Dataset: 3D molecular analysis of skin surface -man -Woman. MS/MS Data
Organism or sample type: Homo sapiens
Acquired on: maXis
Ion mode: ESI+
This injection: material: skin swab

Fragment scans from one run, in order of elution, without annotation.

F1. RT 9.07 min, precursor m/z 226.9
```text
227.2=37
226.9=23
225.1=23
225.1=32
212.1=39
211.1=31
184.0=21
175.1=29
162.0=31
159.0=100
133.0=27
118.0=19
117.6=30
95.2=23
```

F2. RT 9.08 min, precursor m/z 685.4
```text
685.5=77
685.4=100
683.5=40
617.0=27
598.9=35
548.8=30
465.2=27
391.6=47
379.9=24
378.9=35
320.9=28
227.0=33
209.0=35
149.0=31
```

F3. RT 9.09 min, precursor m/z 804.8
```text
804.8=31
801.6=39
772.3=24
759.6=26
752.5=37
566.9=36
566.9=29
456.6=27
430.9=24
379.9=26
243.0=27
226.9=100
207.2=26
100.3=24
```

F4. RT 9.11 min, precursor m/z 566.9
```text
565.3=24
564.9=20
552.4=23
520.4=20
498.4=20
430.9=48
364.7=26
363.9=23
362.9=73
294.9=77
231.2=22
228.0=23
227.0=100
159.0=20
```

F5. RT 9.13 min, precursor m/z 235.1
```text
235.2=26
235.1=100
233.1=30
231.9=11
231.9=19
217.1=24
214.7=26
199.9=8
```

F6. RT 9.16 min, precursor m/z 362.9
```text
363.2=14
361.3=19
263.9=14
228.0=22
227.0=100
210.4=14
210.2=16
200.1=15
179.3=14
163.1=14
159.0=56
146.2=16
124.2=15
112.2=18
```

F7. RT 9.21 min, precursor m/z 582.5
```text
582.5=100
582.4=18
580.4=24
579.7=18
379.9=18
379.6=24
354.3=16
326.3=17
311.3=15
311.3=16
283.3=34
255.2=16
110.0=16
109.1=20
```

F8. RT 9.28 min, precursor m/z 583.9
```text
583.6=100
581.3=48
446.9=42
378.9=32
362.2=34
355.3=45
326.3=43
316.3=39
298.3=40
283.3=60
255.2=30
224.4=30
206.5=32
188.9=30
```

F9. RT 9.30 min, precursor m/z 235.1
```text
235.3=5
235.1=100
233.1=23
233.1=24
217.6=30
215.1=26
175.5=13
151.9=14
141.8=7
```

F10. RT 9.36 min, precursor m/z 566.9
```text
566.9=16
564.5=21
564.4=30
563.4=20
498.9=34
498.4=29
432.9=16
430.9=100
362.9=65
294.9=21
264.4=15
228.0=17
227.0=80
159.0=48
```

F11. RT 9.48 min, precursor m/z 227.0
```text
227.2=14
227.1=15
226.9=8
225.1=15
225.1=16
188.5=8
185.0=19
170.5=6
167.4=10
159.0=100
148.0=12
146.0=12
144.0=13
117.8=14
```

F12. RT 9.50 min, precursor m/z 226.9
```text
227.0=14
225.2=10
225.2=18
225.1=18
225.1=9
223.0=9
185.0=25
182.1=13
162.0=19
159.0=100
144.0=13
116.7=12
115.0=13
93.5=8
```
